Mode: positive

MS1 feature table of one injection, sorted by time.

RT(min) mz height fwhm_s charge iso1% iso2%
3.29 128.956 2.8e1 10 - - -
3.30 339.093 1.9e1 4 - - -
3.31 277.126 4.3e1 4 - - -
3.31 213.079 2.1e1 2 - - -
3.31 457.068 1.9e1 4 - - -
3.32 169.055 1.6e1 4 - - -
3.32 472.024 9.1e0 3 - - -
3.34 757.223 5.6e1 3 - - -
3.34 265.159 4.1e1 3 - - -
3.35 102.095 2.5e1 12 - - -
3.35 741.201 9.7e0 3 - - -
3.36 186.964 2.0e1 7 - - -
3.37 145.084 1.5e1 3 - - -
3.37 182.985 1.2e1 3 - - -
3.37 110.022 1.0e1 14 - - -
3.38 130.971 2.4e1 15 - - -
3.38 114.092 1.0e1 2 - - -
3.39 155.003 2.6e1 8 - - -
3.39 551.935 1.9e1 3 - - -
3.40 599.163 5.4e1 4 - - -
3.41 158.965 4.9e1 12 - - -
3.41 341.139 3.0e1 3 - - -
3.42 128.952 2.2e1 2 - - -
3.42 147.050 2.6e1 3 - - -
3.46 286.174 1.1e1 5 - - -
3.47 128.956 2.8e1 8 - - -
3.48 583.170 5.1e1 3 - - -
3.50 757.176 1.0e1 5 - - -
3.54 457.123 3.3e1 3 - - -
3.54 145.058 1.3e1 4 - - -
3.55 379.077 2.8e1 2 - - -
3.55 673.255 1.8e1 2 - - -
3.55 186.965 1.7e1 5 - - -
3.56 162.026 1.1e1 3 - - -
3.56 116.075 9.1e0 11 - - -
3.58 377.183 1.5e1 4 - - -
3.58 144.086 1.5e1 4 - - -
3.59 193.148 9.1e0 4 - - -
3.59 619.121 1.7e1 4 - - -
3.59 318.037 1.7e1 4 - - -
3.60 681.073 3.5e1 3 - - -
3.60 635.071 2.8e1 4 - - -
3.60 461.112 1.9e1 3 - - -
3.61 607.603 5.0e1 3 - - -
3.61 597.147 4.4e1 3 - - -
3.61 427.167 4.2e1 3 - - -
3.61 724.051 1.4e1 5 - - -
3.62 481.118 1.9e1 6 - - -
3.63 525.075 1.0e1 4 - - -
3.64 130.165 1.6e1 5 - - -
3.64 584.168 5.1e1 2 - - -
3.66 565.167 3.2e1 4 - - -
3.66 382.244 2.0e1 4 - - -
3.66 102.093 1.9e1 10 - - -
3.67 444.219 5.7e1 3 - - -
3.67 128.955 3.1e1 10 - - -
3.68 191.147 3.4e1 3 - - -
3.68 212.171 2.5e1 5 - - -
3.69 147.045 3.5e1 3 - - -
3.69 147.124 1.0e1 3 - - -
3.70 525.157 9.1e0 4 - - -
3.70 773.211 4.5e1 4 - - -
3.70 158.966 4.4e1 30 - - -
3.72 130.969 3.0e1 12 - - -
3.73 155.006 1.9e1 8 - - -
3.74 667.857 1.8e1 5 - - -
3.74 112.018 9.1e0 5 - - -
3.75 130.973 2.7e1 5 - - -
3.75 158.007 1.6e1 6 - - -
3.76 667.846 1.7e1 5 - - -
3.77 115.973 9.9e0 3 - - -
3.78 186.964 2.2e1 10 - - -
3.79 925.144 1.3e1 5 - - -
3.80 207.074 2.5e1 6 - - -
3.81 597.147 5.4e1 3 - - -
3.81 608.111 5.2e1 6 1 52 -
3.81 680.077 5.0e1 6 - - -
3.81 681.080 3.7e1 4 - - -
3.81 924.612 1.2e1 3 - - -
3.81 407.178 2.3e1 4 - - -
3.81 1247.222 1.1e1 4 - - -
3.83 177.061 2.0e1 4 - - -
3.84 141.089 1.3e1 5 - - -
3.84 432.267 8.9e0 4 - - -
3.85 635.080 5.0e1 6 1 39 -
3.85 338.553 3.1e1 5 - - -
3.86 1217.223 2.8e1 3 - - -
3.86 986.290 9.1e0 4 - - -
3.87 1199.222 4.9e1 2 - - -
3.87 377.144 1.6e1 5 - - -
3.87 171.122 1.1e1 3 - - -
3.88 341.147 5.3e1 3 - - -
3.88 587.132 3.8e1 4 - - -
3.88 1168.286 1.3e1 3 - - -
3.88 310.039 1.1e1 5 - - -
3.89 592.617 2.3e1 3 - - -
3.89 604.119 1.3e1 2 - - -
3.90 724.092 1.8e1 4 - - -
3.92 385.134 5.5e1 3 - - -
3.92 458.231 5.3e1 3 - - -
